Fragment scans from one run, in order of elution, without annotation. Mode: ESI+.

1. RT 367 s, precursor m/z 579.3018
strong (>30%): 301.141
medium (5-30%): 245.080 302.144 303.157
weak (<5%): 303.145

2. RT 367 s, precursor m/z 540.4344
strong (>30%): 102.096 123.117 153.097 283.262 301.141 306.063 340.324 341.315
medium (5-30%): 52.054 128.101 149.034 166.060 244.026 245.951 270.844 279.051 284.271 371.144 424.465 433.952 495.257 537.330

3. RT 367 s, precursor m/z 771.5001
strong (>30%): 131.094 134.034 171.067 184.068 195.003 197.015 296.861 297.070 312.011 322.171 361.196 394.909 397.143 414.794 448.804 467.277 477.098 495.150 549.823 553.915 688.373 767.516

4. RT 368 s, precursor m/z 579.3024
strong (>30%): 301.141
medium (5-30%): 115.006 120.101 139.037 149.082 205.973 245.083 299.160 300.355 302.144 303.166 319.148 323.128 327.372 329.016 373.139 399.992 419.176 426.337 428.773 465.510 479.309

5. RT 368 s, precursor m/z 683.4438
strong (>30%): 155.068 156.076 171.062 172.066 232.079 287.143 295.245 303.145 315.173 328.078 333.119 393.199 401.175 419.222 439.205 445.366 463.087 463.251 495.264 597.323 598.324 638.352

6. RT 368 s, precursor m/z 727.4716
strong (>30%): 133.096 149.131 200.100 228.064 241.140 244.132 277.143 287.148 383.172 510.017 511.506 616.551 616.715 641.357 673.902 685.437 686.413 686.458 687.449 695.393 700.276 720.066

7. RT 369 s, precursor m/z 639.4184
strong (>30%): 199.090 201.066 213.100 227.121 243.119 246.104 279.703 287.143 301.140 317.144 319.110 347.159 363.223 382.810 388.979 392.970 416.848 514.815 553.305 554.282 554.315 558.407

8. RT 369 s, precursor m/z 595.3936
strong (>30%): 111.045 127.038 142.071 170.087 174.902 239.194 243.121 243.150 259.107 303.156 342.697 343.184 348.974 357.202 376.219 461.508 465.270 475.166 509.275 553.339 573.167 593.335

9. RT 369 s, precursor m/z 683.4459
strong (>30%): 133.064 155.066 188.062 230.121 243.120 271.145 279.031 303.128 315.179 343.859 359.198 383.143 388.136 434.981 435.219 439.199 471.196 495.270 524.948 551.330 658.328 680.458

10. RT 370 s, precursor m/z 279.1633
strong (>30%): 149.024
medium (5-30%): 65.958 69.977 121.030 121.100 148.878 148.961 150.036 161.094 171.104 172.068 173.023 210.152 224.128 234.099 270.104 277.275
weak (<5%): 150.090 156.895

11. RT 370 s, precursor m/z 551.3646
strong (>30%): 95.011 98.961 115.952 139.074 140.960 174.905 199.096 246.107 250.230 257.013 273.862 315.165 331.222 347.363 348.213 424.059 426.230 432.999 436.943 465.244 466.236 479.248

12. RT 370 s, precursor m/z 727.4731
strong (>30%): 685.443 686.438
medium (5-30%): 128.952 271.149 301.122 309.152 316.191 337.281 341.137 344.228 347.214 380.232 406.803 408.885 423.056 554.083 601.756 613.885 626.838 640.418 653.333 687.467

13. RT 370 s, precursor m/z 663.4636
strong (>30%): 327.075 439.206 440.211 495.270 495.310 496.269 500.728 551.329 607.370
medium (5-30%): 92.063 204.021 273.866 292.890 363.193 374.214 389.399 497.247 497.289 543.695 552.286 620.640 625.504

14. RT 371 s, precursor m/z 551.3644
strong (>30%): 111.043 127.033 171.062 186.080 199.092 200.102 215.095 237.102 251.090 277.128 287.141 288.154 419.827 425.205 425.363 443.829 465.247 466.250 477.219 493.283 497.242 542.011

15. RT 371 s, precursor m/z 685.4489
strong (>30%): 683.436
medium (5-30%): 186.852 221.152 246.947 255.932 300.766 321.143 322.082 340.321 383.171 405.267 410.250 430.154 437.204 462.962 500.189 500.848 501.717 595.177 597.666 663.710 683.301

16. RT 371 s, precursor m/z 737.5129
strong (>30%): 253.150 369.864 371.174 374.182 388.296 406.259 414.267 414.818 454.823 454.862 457.404 494.499 496.803 516.464 541.330 571.271 578.688 605.413 643.430 645.693 647.414 680.432

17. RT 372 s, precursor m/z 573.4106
strong (>30%): 107.049 117.994 121.069 160.127 190.164 208.180 209.996 210.842 221.149 233.168 247.202 260.984 288.877 293.111 301.145 313.158 342.896 368.338 380.251 386.795 404.086 414.909

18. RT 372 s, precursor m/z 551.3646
strong (>30%): 111.041 115.965 125.058 127.037 156.076 157.076 171.061 172.066 183.097 186.082 199.094 200.105 201.078 215.086 278.005 287.147 303.150 353.185 425.214 465.242 466.244 479.475

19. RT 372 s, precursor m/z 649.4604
strong (>30%): 166.039 255.932 279.311 285.058 341.177 343.840 347.170 356.232 357.149 360.323 390.189 404.851 436.344 488.798 519.336 537.335 568.602 578.301 582.333 603.926 609.470 617.397

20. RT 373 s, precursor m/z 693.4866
strong (>30%): 121.069 133.066 252.176 265.110 288.925 289.924 290.124 291.223 301.139 334.134 341.052 392.887 414.272 419.191 421.183 428.753 482.797 580.116 614.685 644.415 649.751 670.311

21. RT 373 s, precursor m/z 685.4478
strong (>30%): 683.428
medium (5-30%): 115.079 155.071 199.087 231.100 292.233 314.819 315.194 319.156 371.167 390.256 406.177 413.252 419.167 420.175 451.291 456.154 486.337 488.736 497.270 597.346 619.381

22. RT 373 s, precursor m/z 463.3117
strong (>30%): 51.951 77.012 111.079 149.019 149.136 199.098 201.993 274.934 291.067 301.868 314.082 315.187 321.111 339.144 378.318 380.095 385.173 401.155 419.204 424.207 447.734 460.816

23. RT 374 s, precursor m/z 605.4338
strong (>30%): 133.091 153.906 205.139 209.887 219.115 289.758 298.143 315.192 353.170 376.010 388.085 393.273 412.754 416.986 437.255 467.849 476.203 478.486 533.115 554.130 575.213 596.881

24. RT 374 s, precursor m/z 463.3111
strong (>30%): 111.044 142.057 148.141 216.095 219.177 225.899 229.117 232.865 250.948 270.075 271.975 283.008 286.168 290.144 300.176 334.225 340.226 340.953 377.115 377.202 378.201 391.181

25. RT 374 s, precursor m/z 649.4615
strong (>30%): 107.074 109.976 167.079 205.881 209.141 229.096 250.173 289.859 301.156 315.197 316.931 322.029 347.255 364.263 475.452 481.303 515.009 535.313 558.740 579.464 598.821 632.687

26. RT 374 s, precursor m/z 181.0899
strong (>30%): 107.049
medium (5-30%): 91.059 99.379

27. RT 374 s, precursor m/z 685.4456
strong (>30%): 107.975 133.066 133.981 143.100 177.017 196.858 199.096 285.243 287.867 293.200 315.201 363.139 406.161 419.180 420.277 435.226 472.056 476.885 597.356 600.287 640.354 683.440

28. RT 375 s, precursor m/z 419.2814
strong (>30%): 66.000 110.099 119.086 142.066 171.063 179.158 187.075 200.108 206.198 234.947 250.819 292.192 293.131 316.017 319.185 328.197 335.868 346.017 358.180 383.098 384.201 391.043

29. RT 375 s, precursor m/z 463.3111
strong (>30%): 128.036 131.991 155.058 156.078 183.097 186.077 191.008 199.090 203.044 212.911 215.094 232.931 249.110 250.825 272.146 287.998 298.055 316.711 378.193 394.695 417.799 419.176

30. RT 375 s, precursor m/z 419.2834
strong (>30%): 127.038 158.936 158.991 162.999 173.135 194.012 223.066 228.066 228.942 233.077 235.056 244.159 267.103 273.902 293.127 301.145 309.170 333.153 359.232 365.144 386.279 410.101

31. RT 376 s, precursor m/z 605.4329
strong (>30%): 123.118 128.945 149.071 222.893 229.906 236.034 264.197 277.229 279.138 282.118 296.131 327.692 389.261 409.118 423.874 431.778 448.070 474.840 506.897 563.379 603.377 603.920

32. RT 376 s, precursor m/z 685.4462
strong (>30%): 685.441
medium (5-30%): 129.987 133.984 135.004 278.905 316.173 321.140 360.217 374.209 379.231 387.101 402.855 514.164 529.073 552.355 609.027 665.660 679.721 682.786 682.978 683.384 683.431

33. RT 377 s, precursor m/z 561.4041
strong (>30%): 561.401
medium (5-30%): 163.899 219.130 228.087 271.148 271.968 301.144 333.228 340.200 340.879 343.135 373.217 377.184 381.996 386.087 389.250 442.267 474.354 501.351 502.297 559.361 559.469

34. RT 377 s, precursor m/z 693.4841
strong (>30%): 693.475
medium (5-30%): 127.040 158.966 181.054 215.045 222.145 279.224 309.232 310.206 318.062 333.897 519.090 524.291 536.285 552.729 556.104 562.628 596.319 618.123 618.242 629.396 691.357

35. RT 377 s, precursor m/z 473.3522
strong (>30%): 473.346
medium (5-30%): 111.119 170.204 205.142 206.982 219.059 225.283 229.915 259.087 294.178 300.949 320.851 352.179 386.259 401.274 408.354 419.175 458.362 467.521 471.372
weak (<5%): 205.088 234.815

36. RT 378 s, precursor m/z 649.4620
strong (>30%): 99.077 116.108 197.115 293.179 297.094 299.128 331.269 355.222 379.003 379.226 381.187 395.823 401.099 411.901 425.856 451.527 478.238 526.394 546.380 587.792 591.411 647.450

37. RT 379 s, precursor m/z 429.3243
strong (>30%): 62.938 62.987 121.058 136.921 153.038 154.986 160.054 191.227 235.065 254.133 258.767 264.016 293.172 310.182 340.218 356.931 368.361 374.094 383.452 393.680 394.083 413.389

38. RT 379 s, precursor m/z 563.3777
strong (>30%): 293.174
medium (5-30%): 146.971 181.047 182.046 220.874 226.962 289.151 294.175 295.178 297.173 374.048 374.194 460.405 561.393
weak (<5%): 99.048 153.997 216.173 290.080 291.155 328.230 367.373 525.208

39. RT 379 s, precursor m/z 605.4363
strong (>30%): 98.976 148.005 221.025 244.113 247.160 251.100 264.970 266.076 282.122 301.215 307.000 331.218 332.723 337.109 338.235 402.675 433.181 434.886 480.984 537.992 539.424 541.501

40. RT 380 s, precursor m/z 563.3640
strong (>30%): 293.172 294.178
medium (5-30%): 58.976 136.009 257.118 288.246 293.244 295.183 336.364 364.415 464.163 476.312 561.398 561.454
weak (<5%): 75.109 162.098 199.129 290.239 291.183 329.190 507.279 524.529

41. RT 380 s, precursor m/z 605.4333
strong (>30%): 123.119 149.065 198.964 235.197 246.176 263.118 293.171 320.171 321.893 331.230 332.009 345.233 372.172 379.670 425.799 451.126 470.242 496.968 597.872 602.968 603.290 603.378

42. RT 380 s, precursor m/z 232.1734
strong (>30%): 202.122 216.140 217.141 232.170
medium (5-30%): 117.060 134.944 135.106 144.085 145.064 145.097 154.932 158.094 183.049 184.123 193.087 195.223 200.108 207.094 212.908 216.053 217.941 219.118

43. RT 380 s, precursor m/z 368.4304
strong (>30%): 156.176 256.299 368.426
medium (5-30%): 110.976 116.110 134.944 138.959 173.057 187.067 193.123 211.143 224.146 229.096 236.132 237.731 255.169 257.153 258.307 277.849 314.163 358.079 359.817

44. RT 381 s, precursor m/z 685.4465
strong (>30%): 95.015 135.006 176.932 209.199 224.907 272.202 279.091 291.200 294.138 312.662 315.165 330.991 375.200 383.149 401.052 481.189 523.308 571.329 599.625 642.204 653.908 682.210

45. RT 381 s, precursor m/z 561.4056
strong (>30%): 111.045 128.898 136.067 140.142 167.054 169.100 190.180 211.109 217.052 218.059 236.771 250.939 292.131 293.180 302.224 376.929 405.977 445.769 502.289 519.187 549.040 559.517

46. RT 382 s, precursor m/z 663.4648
strong (>30%): 327.076 439.203 495.260 496.268 551.331 552.329 663.472
medium (5-30%): 58.900 147.111 251.038 296.193 308.118 323.305 347.849 363.164 383.135 440.204 445.837 458.929 462.103 474.823 477.955

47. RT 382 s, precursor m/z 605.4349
strong (>30%): 218.941 279.134 290.168 292.890 302.138 316.850 329.905 366.241 374.191 374.272 378.953 387.901 390.087 393.329 456.970 466.916 467.948 475.279 479.266 543.305 545.334 565.498

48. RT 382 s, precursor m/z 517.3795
strong (>30%): 140.906 158.831 170.971 177.049 195.170 202.072 211.852 212.911 222.086 269.078 270.854 301.166 312.292 332.865 355.113 359.247 361.386 398.823 431.047 453.297 501.245 508.808

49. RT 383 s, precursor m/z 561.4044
strong (>30%): 561.399
medium (5-30%): 134.999 155.073 170.098 170.124 171.073 199.098 206.885 221.182 223.093 225.964 253.189 257.875 259.934 293.179 311.235 407.089 417.189 508.306 521.329 526.349 529.820

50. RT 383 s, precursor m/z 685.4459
strong (>30%): 278.101 280.889 284.903 285.747 330.918 339.067 348.168 349.168 369.895 404.270 406.848 408.797 434.678 451.177 454.103 474.827 477.303 517.813 532.233 549.716 563.332 683.426

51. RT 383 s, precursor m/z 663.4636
strong (>30%): 383.135 439.204 440.205 495.263 551.325 552.330 663.459
medium (5-30%): 147.113 178.976 230.973 251.037 255.936 265.937 274.898 301.149 328.078 332.215 360.917 384.150 416.860 496.273 553.334

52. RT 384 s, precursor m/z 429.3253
strong (>30%): 107.082 169.038 178.117 217.105 221.120 227.115 239.884 255.140 260.830 268.155 270.945 275.175 278.775 285.085 288.823 291.247 326.803 342.226 371.155 373.156 387.136 393.214

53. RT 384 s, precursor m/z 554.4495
strong (>30%): 261.142 283.261 340.322 341.325 366.332
medium (5-30%): 95.089 102.094 117.958 124.124 178.929 182.995 237.121 241.152 256.155 285.263 288.945 300.299 301.287 313.204 340.259 433.240 529.106

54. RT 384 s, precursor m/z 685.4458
strong (>30%): 685.438
medium (5-30%): 145.104 167.911 185.029 257.032 276.156 276.937 301.143 332.854 355.222 371.157 419.767 441.514 451.803 476.724 529.092 533.937 648.078 665.661 683.317 683.419 683.791

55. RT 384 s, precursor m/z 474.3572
strong (>30%): 114.152 172.066 181.049 474.351
medium (5-30%): 61.888 151.148 187.814 194.148 210.121 228.211 237.976 309.888 311.084 327.045 329.186 337.211 383.780 401.953 412.354 431.406 445.273 448.328

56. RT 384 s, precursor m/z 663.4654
strong (>30%): 439.203 495.264 551.323 663.459
medium (5-30%): 145.097 251.053 264.964 309.068 315.151 317.140 327.076 331.103 383.142 384.141 391.740 405.215 413.272 440.212 464.291 497.272 552.342 592.060

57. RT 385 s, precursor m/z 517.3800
strong (>30%): 110.974 115.072 164.961 174.077 210.037 230.132 231.149 281.076 286.211 308.205 314.851 342.251 342.257 342.296 343.294 344.272 389.248 390.236 439.326 447.283 449.296 465.235

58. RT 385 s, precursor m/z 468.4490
strong (>30%): 102.093 311.296 312.297 368.352
medium (5-30%): 44.983 143.965 151.079 161.061 168.087 197.082 203.160 225.083 252.161 281.173 303.686 313.298 320.116 328.318 329.323 369.355 378.186 434.853

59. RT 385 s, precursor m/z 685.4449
strong (>30%): 71.040 98.984 218.079 228.124 245.964 303.360 333.243 349.190 350.165 409.832 424.280 447.237 469.780 474.554 531.833 537.817 545.371 593.233 642.623 657.394 683.031 683.423

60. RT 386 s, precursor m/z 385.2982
strong (>30%): 97.067 100.076 109.073 125.058 136.984 154.989 160.112 164.075 181.047 218.065 224.817 238.148 238.938 261.129 264.135 274.182 291.825 309.210 336.221 358.203 362.116 369.390

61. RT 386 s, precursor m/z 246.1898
strong (>30%): 230.154 231.159
medium (5-30%): 200.110 214.124 215.132 216.139 221.100
weak (<5%): 174.131 188.147 189.114 198.212 201.114 217.141

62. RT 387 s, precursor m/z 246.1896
strong (>30%): 230.153 231.160
medium (5-30%): 201.116 214.124 215.132 216.139 217.137 221.106 232.160
weak (<5%): 52.908 52.956 126.013 188.994 200.111

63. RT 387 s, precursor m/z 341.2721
strong (>30%): 105.034 112.101 116.976 119.086 123.132 143.095 164.103 166.876 189.084 223.069 315.674 337.909
medium (5-30%): 284.034 295.214

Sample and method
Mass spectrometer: maXis
Run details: run type: standard; dose: 10 µM; extract: methanol
Title: NIH Pharmacologically Active Library
MassIVE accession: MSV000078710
